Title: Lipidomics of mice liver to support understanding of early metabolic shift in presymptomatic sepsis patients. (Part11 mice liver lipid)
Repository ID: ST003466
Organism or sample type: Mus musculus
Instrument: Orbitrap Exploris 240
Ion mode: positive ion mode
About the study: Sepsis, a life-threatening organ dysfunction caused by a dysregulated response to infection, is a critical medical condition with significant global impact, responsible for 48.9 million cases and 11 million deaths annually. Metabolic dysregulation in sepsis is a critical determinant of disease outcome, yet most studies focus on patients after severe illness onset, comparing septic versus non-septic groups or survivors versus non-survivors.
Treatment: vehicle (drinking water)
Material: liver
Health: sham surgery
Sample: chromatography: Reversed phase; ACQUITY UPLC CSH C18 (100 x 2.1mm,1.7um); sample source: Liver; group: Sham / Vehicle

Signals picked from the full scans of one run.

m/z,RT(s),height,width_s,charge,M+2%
1075.429,791,4.4e6,5,-,-
1191.317,791,3.2e6,9,-,-
1086.323,791,3.1e6,5,1,56
225.043,791,2.9e6,5,-,-
798.086,791,2.6e6,5,-,-
308.025,791,2.4e6,4,-,-
1123.320,791,2.3e6,4,-,-
1254.282,791,2.2e6,6,-,-
445.120,791,2.1e6,4,-,-
774.567,791,2.0e6,6,-,-
268.331,791,1.9e6,5,-,-
415.037,791,1.8e6,5,-,-
268.830,791,1.7e6,5,-,-
227.451,791,1.6e6,5,-,-
723.533,791,1.2e6,13,-,-
283.030,791,1.1e6,5,-,-
268.823,791,1.1e6,4,-,-
746.570,792,3.2e6,5,1,-
429.089,792,1.8e6,5,-,-
268.323,792,1.7e6,5,-,-
745.549,792,1.7e6,3,-,-
1010.252,793,1.7e6,3,-,-
1005.165,793,1.5e6,4,1,-
750.554,793,1.3e6,7,-,-
618.582,793,9.3e5,3,-,-
781.575,793,8.5e5,7,-,-
1026.282,794,4.0e6,4,1,85
624.236,794,3.8e6,3,1,41
877.304,794,3.0e6,3,1,-
876.302,794,2.8e6,3,-,-
835.258,794,2.7e6,5,1,32
664.587,794,2.3e6,4,-,-
823.604,794,1.7e6,6,-,-
722.528,794,1.6e6,22,-,-
748.550,794,1.3e6,9,-,-
812.598,794,1.3e6,3,-,-
893.302,794,1.0e6,11,-,-
825.356,794,9.4e5,3,-,-
776.076,794,9.2e5,8,2,-
834.257,794,2.7e6,5,-,-
727.537,794,1.7e6,3,-,-
1052.155,794,5.5e5,4,-,-
482.405,794,5.4e5,9,-,-
808.594,795,1.2e6,7,-,-
816.224,795,1.1e6,5,-,-
796.211,795,1.1e6,4,-,-
1010.325,795,9.8e5,3,-,-
790.463,795,8.5e5,8,-,-
814.099,795,7.1e5,9,-,-
890.653,795,6.3e5,9,-,-
799.669,796,3.4e6,5,1,-
777.572,796,1.9e6,2,-,-
814.222,796,8.2e5,3,-,-
760.002,796,7.7e5,5,-,-
808.970,796,6.8e5,3,-,-
777.687,796,6.8e5,5,-,-
838.620,796,5.6e5,6,-,-
796.585,796,3.9e6,5,1,28
1049.210,796,1.5e6,5,-,-
821.728,796,1.0e6,5,-,-
816.100,796,1.0e6,8,-,-
756.443,796,9.7e5,7,-,-
822.604,796,8.6e5,7,-,-
825.229,796,8.1e5,7,-,-
782.573,796,8.0e5,10,-,-
818.100,796,7.8e5,5,-,-
841.615,796,7.8e5,4,-,-
834.485,796,6.8e5,3,-,-
746.772,796,5.6e5,5,-,-
881.648,796,5.4e5,7,-,-
737.100,796,5.1e5,4,-,-
1090.247,796,5.0e5,4,-,-
756.668,796,4.9e5,7,-,-
536.613,797,2.8e6,4,1,-
773.654,797,2.3e6,5,1,-
772.570,797,1.5e6,5,-,-
810.598,797,1.1e6,8,-,-
785.202,797,9.3e5,5,-,-
830.608,797,8.9e5,7,-,-
894.296,797,7.8e5,12,-,-
810.846,797,7.6e5,3,-,-
757.227,797,7.0e5,5,-,-
758.114,797,5.7e5,3,-,-
845.244,797,5.3e5,5,-,-
836.114,797,5.1e5,5,-,-
839.867,797,4.7e5,5,-,-
760.227,797,4.4e5,4,-,-
754.058,797,4.2e5,5,-,-
1296.343,798,2.5e6,4,1,-
844.647,798,1.9e6,5,1,-
764.568,798,1.1e6,9,-,-
785.580,798,1.1e6,9,-,-
769.566,798,1.1e6,6,1,-
779.576,798,9.5e5,8,1,-
755.002,798,8.7e5,6,-,-
775.908,798,8.1e5,7,-,-
751.556,798,7.7e5,8,-,-
900.708,798,7.6e5,5,1,-
793.916,798,7.4e5,6,-,-
776.017,798,6.9e5,5,-,-
792.028,798,6.6e5,6,-,-
863.633,798,6.4e5,8,-,-
797.713,798,5.8e5,8,-,-
789.024,798,5.7e5,7,-,-
837.866,798,5.1e5,7,-,-
856.629,798,4.7e5,4,-,-
837.990,798,4.5e5,5,-,-
1222.325,798,1.7e6,5,1,-
761.561,798,1.5e6,5,-,-
801.589,798,1.2e6,7,-,-
790.583,798,1.1e6,8,-,-
849.599,798,1.1e6,5,1,-
821.605,798,9.0e5,5,-,-
819.605,798,8.9e5,8,-,-
743.549,798,8.8e5,8,-,-
389.397,798,8.6e5,18,-,-
788.914,798,8.4e5,3,-,-
746.888,798,8.1e5,7,-,-
806.847,798,8.0e5,6,-,-
768.568,798,8.0e5,8,-,-
839.619,798,8.0e5,9,-,-
806.714,798,7.3e5,6,-,-
782.354,798,7.2e5,4,-,-
769.454,798,7.1e5,4,-,-
786.955,798,5.8e5,5,-,-
764.674,798,5.4e5,4,-,-
826.608,798,5.2e5,7,2,-
787.025,798,4.3e5,8,-,-
755.558,798,4.0e5,5,-,-
784.135,798,3.9e5,6,-,-
806.597,799,1.3e6,4,-,-
793.697,799,9.0e5,6,-,-
852.253,799,8.9e5,7,-,-
766.234,799,8.1e5,9,3,-
791.916,799,7.7e5,7,-,-
832.488,799,7.1e5,3,-,-
783.909,799,6.7e5,3,-,-
1236.262,799,6.4e5,14,-,-
792.465,799,6.2e5,5,-,-
821.480,799,6.1e5,5,-,-
793.803,799,6.1e5,5,-,-
832.737,799,5.9e5,5,-,-
777.460,799,5.7e5,10,-,-
753.333,799,5.4e5,5,-,-
800.255,799,5.0e5,3,-,-
838.115,799,4.4e5,3,-,-
854.128,799,4.3e5,4,-,-
764.453,799,4.3e5,4,-,-
1179.191,799,4.3e5,5,1,-
795.257,800,9.7e5,9,-,-
927.690,800,7.5e5,6,-,-
788.801,800,7.4e5,5,-,-
778.910,800,7.4e5,7,-,-
795.590,800,6.9e5,10,-,-
771.123,800,6.5e5,7,-,-
769.346,800,6.0e5,6,-,-
805.264,800,4.9e5,9,-,-
855.878,800,4.8e5,4,-,-
771.012,800,4.5e5,6,-,-
775.793,800,4.4e5,4,-,-
733.546,800,3.6e5,10,-,-
641.512,800,3.4e6,4,1,-
610.540,800,9.7e5,5,-,-
983.261,800,8.8e5,3,-,-
767.898,800,7.0e5,7,-,-
658.487,800,6.3e5,3,-,-
746.551,800,6.1e5,6,-,-
664.586,800,6.0e5,3,-,-
756.226,800,6.0e5,8,-,-
834.117,800,5.9e5,6,-,-
835.990,800,5.5e5,6,-,-
962.317,800,5.3e5,3,-,-
783.691,800,5.1e5,6,3,-
826.733,800,5.0e5,7,-,-
767.677,800,4.7e5,4,-,-
779.019,800,4.7e5,5,-,-
892.661,800,4.6e5,8,-,-
1311.251,800,4.4e5,13,1,-
1183.875,800,4.3e5,5,-,-
952.699,800,3.5e5,4,-,-
780.685,801,8.0e5,7,-,-
1115.355,801,7.9e5,11,-,-
787.134,801,7.0e5,6,-,-
803.263,801,6.4e5,7,-,-
783.801,801,5.9e5,6,-,-
766.010,801,5.9e5,6,-,-
774.127,801,5.4e5,7,-,-
808.039,801,5.1e5,3,-,-
565.567,802,1.2e6,6,1,-
809.597,802,1.1e6,3,-,-
1224.249,802,9.7e5,16,1,-
817.603,802,9.3e5,10,-,-
638.656,802,7.0e5,8,-,-
775.572,802,6.6e5,6,-,-
821.357,802,4.2e5,4,-,-
804.929,802,8.7e5,5,-,-
936.268,802,7.8e5,3,1,88
819.272,802,6.6e5,7,-,-
964.302,802,6.2e5,3,-,-
798.257,802,5.8e5,6,-,-
985.731,802,5.8e5,5,-,-
973.925,802,5.7e5,3,-,-
962.516,802,5.4e5,7,-,-
823.106,802,5.2e5,5,-,-
804.484,802,4.8e5,5,-,-
338.342,802,4.1e5,12,-,-
840.649,803,2.1e6,5,1,-
802.632,803,1.9e6,5,1,-
1027.179,803,1.2e6,5,1,96
824.610,803,8.4e5,6,-,-
846.623,803,6.2e5,4,-,-
791.585,803,5.8e5,5,-,-
774.015,803,5.3e5,3,-,-
974.125,803,5.0e5,7,-,-
717.538,803,5.0e5,5,-,-
869.647,803,4.8e5,7,-,-
857.635,803,4.7e5,5,-,-
1184.122,803,4.6e5,5,-,-
1330.206,803,3.4e5,5,-,-
438.379,803,3.3e5,12,-,-
1086.250,803,4.0e6,5,1,95
1195.313,803,1.4e6,5,-,-
1133.275,803,1.3e6,6,-,-
772.583,803,1.2e6,4,1,-
1132.275,803,1.1e6,7,-,-
795.032,803,9.5e5,7,-,-
1256.187,803,8.0e5,11,1,46
748.621,803,6.2e5,5,-,-
997.340,803,6.0e5,5,-,-
822.641,803,6.0e5,4,-,-
794.922,803,5.9e5,6,-,-
1254.191,803,5.8e5,12,-,-
1008.748,803,5.7e5,8,-,-
1020.355,803,4.2e5,6,-,-
1051.154,804,3.9e6,5,1,39
1050.151,804,3.5e6,5,-,-
1162.283,804,3.3e6,6,-,-
1164.283,804,3.2e6,7,1,35
1049.156,804,3.2e6,5,-,-
758.223,804,3.0e6,4,1,52
662.572,804,2.5e6,5,1,-
1065.133,804,1.9e6,5,1,108
667.528,804,1.6e6,5,1,-
804.592,804,1.3e6,5,1,-
1223.250,804,1.2e6,16,-,-
799.668,804,1.1e6,5,1,-
1070.217,804,1.0e6,3,1,-
780.590,804,1.0e6,4,1,-
937.126,804,9.5e5,3,1,72
683.501,804,6.7e5,8,-,-
1180.297,804,6.3e5,12,-,-
794.313,804,5.9e5,3,-,-
799.922,804,5.5e5,8,-,-
997.140,804,5.0e5,7,-,-
1161.267,804,4.3e5,13,-,-
904.474,804,4.1e5,3,-,-
881.263,804,3.7e5,5,-,-
786.599,804,3.7e5,8,-,-
1020.558,804,3.4e5,6,-,-
800.268,805,1.0e6,3,-,-
801.267,805,8.6e5,3,1,-
1208.276,805,5.8e5,14,-,-
1099.217,805,5.2e5,5,-,-
853.304,805,3.9e5,6,3,-
1032.568,805,3.1e5,5,-,-
817.193,805,1.3e6,3,-,-
818.194,805,1.2e6,3,1,45
1032.168,805,7.0e5,4,-,-
670.222,805,6.5e5,3,-,-
1148.312,805,5.7e5,3,-,-
644.598,805,5.0e5,3,-,-
1285.700,805,4.6e5,6,-,-
1285.450,805,4.4e5,5,-,-
758.569,805,4.0e5,8,-,-
1034.380,806,3.1e6,3,1,77
1150.309,806,6.5e5,3,-,-
866.663,806,6.0e5,5,-,-
843.625,806,5.7e5,5,-,-
1043.774,806,5.4e5,5,-,-
863.143,806,5.0e5,6,-,-
1055.382,806,4.7e5,4,-,-
1043.575,806,4.7e5,3,-,-
629.511,806,4.6e5,9,-,-
1268.241,806,4.3e5,8,-,-
862.976,806,3.8e5,5,-,-
1031.965,806,3.8e5,3,-,-
1055.182,806,3.8e5,5,-,-
1180.195,806,3.7e5,3,-,-
891.212,806,3.3e5,3,-,-
758.999,807,4.1e5,3,-,-
882.325,807,3.2e5,3,-,-
685.436,807,7.8e5,20,-,-
767.288,807,5.4e5,3,-,-
852.269,807,5.4e5,5,-,-
775.578,807,4.5e5,3,-,-
774.637,807,4.1e5,6,-,-
828.648,807,3.9e5,8,-,-
750.708,807,3.6e5,6,-,-
1066.991,807,3.5e5,5,-,-
901.840,807,3.1e5,4,-,-
1078.601,808,5.7e5,5,-,-
728.265,808,4.0e5,3,-,-
783.730,808,3.9e5,5,-,-
1078.399,808,3.6e5,4,-,-
792.306,809,7.5e5,3,-,-
1113.224,809,6.5e5,3,-,-
368.425,809,4.7e5,16,-,-
795.312,809,4.6e5,3,-,-
1344.240,809,4.3e5,8,-,-
1078.799,809,4.2e5,6,-,-
882.657,809,3.9e5,6,-,-
1101.819,809,3.9e5,5,-,-
1101.616,809,3.7e5,5,-,-
610.184,809,3.1e5,8,-,-
1147.251,809,3.0e5,5,-,-
1176.292,809,1.9e6,5,1,74
1010.250,809,1.7e6,4,1,-
1140.206,809,1.3e6,4,1,99
877.160,809,1.2e6,4,1,72
1155.181,809,9.8e5,4,1,82
606.582,809,4.6e5,3,-,-
1090.204,809,4.4e5,3,-,-
1090.008,809,3.9e5,3,-,-
1119.223,810,2.6e6,5,1,59
1118.222,810,2.2e6,5,-,-
1084.344,810,1.8e6,7,1,95
1174.285,810,8.2e5,5,1,-
950.203,810,7.1e5,5,-,-
802.248,810,5.3e5,3,-,-
686.441,810,4.2e5,12,-,-
1025.262,810,4.1e5,3,-,-
1181.294,810,3.9e5,9,-,-
548.504,811,1.6e6,8,1,-
824.652,811,9.1e5,5,1,-
1148.251,811,4.0e5,5,-,-
1148.448,811,3.8e5,3,-,-
804.248,811,3.8e5,3,-,-
1401.301,811,3.1e5,5,-,-
863.288,811,3.2e6,3,1,52
1285.275,811,1.4e6,6,1,75
624.557,811,7.1e5,3,-,-
1201.171,811,4.8e5,5,-,-
980.333,812,4.6e6,3,1,76
945.200,812,3.7e6,3,1,75
862.287,812,3.6e6,3,-,-
998.292,812,2.6e6,5,1,87
930.222,812,2.3e6,3,-,-
931.221,812,2.3e6,3,1,30
929.222,812,2.2e6,4,-,-
708.511,812,1.9e6,23,1,-
950.284,812,9.0e5,3,-,-
1297.344,812,8.7e5,4,1,-
1446.158,812,8.7e5,4,1,-
1237.267,812,7.4e5,4,-,-
1341.334,812,6.4e5,3,1,65
1239.263,812,5.4e5,14,-,-
300.145,812,5.2e5,21,-,-
1056.349,812,4.3e5,3,-,-
753.562,812,3.9e5,8,-,-
1215.150,812,3.5e5,3,1,-
701.410,812,3.0e5,6,-,-
691.528,813,3.7e6,4,1,-
707.501,813,2.0e6,4,-,-
1387.192,813,1.4e6,3,1,-
1284.276,813,1.0e6,6,-,-
1386.194,813,9.5e5,3,-,-
951.286,813,9.5e5,4,-,-
714.603,813,7.7e5,3,-,-
288.922,813,7.3e5,21,-,-
1300.342,813,6.3e5,3,-,-
1192.238,813,4.3e5,3,1,-
665.461,813,4.2e5,10,-,-
1058.255,813,3.6e6,6,1,100
1116.321,813,1.8e6,3,1,-
1103.193,813,7.4e5,6,-,-
1009.363,814,4.6e6,3,1,44
1008.361,814,4.2e6,3,-,-
908.282,814,3.2e6,3,1,70
889.232,814,3.2e6,3,1,58
967.447,814,3.0e6,3,-,-
993.330,814,1.6e6,3,-,-
877.160,814,1.2e6,3,-,-
1114.317,814,1.2e6,3,-,-
765.577,814,7.7e5,3,-,-
967.187,814,3.3e6,3,-,-
990.242,814,2.2e6,3,-,-
1007.343,814,1.9e6,3,-,-
681.484,814,9.8e5,22,-,-
241.833,814,5.6e5,3,-,-
892.298,815,4.0e6,5,1,78
308.026,816,2.9e6,4,-,-
371.102,816,2.2e6,4,-,-
1150.493,816,4.5e6,3,-,-
1148.542,816,4.5e6,3,-,-
268.978,816,4.3e6,4,-,-
285.010,816,3.8e6,5,1,-
1131.304,816,3.3e6,3,1,56
1372.362,816,3.0e6,4,1,83
1172.342,816,2.9e6,3,-,-
286.837,816,2.5e6,3,-,-
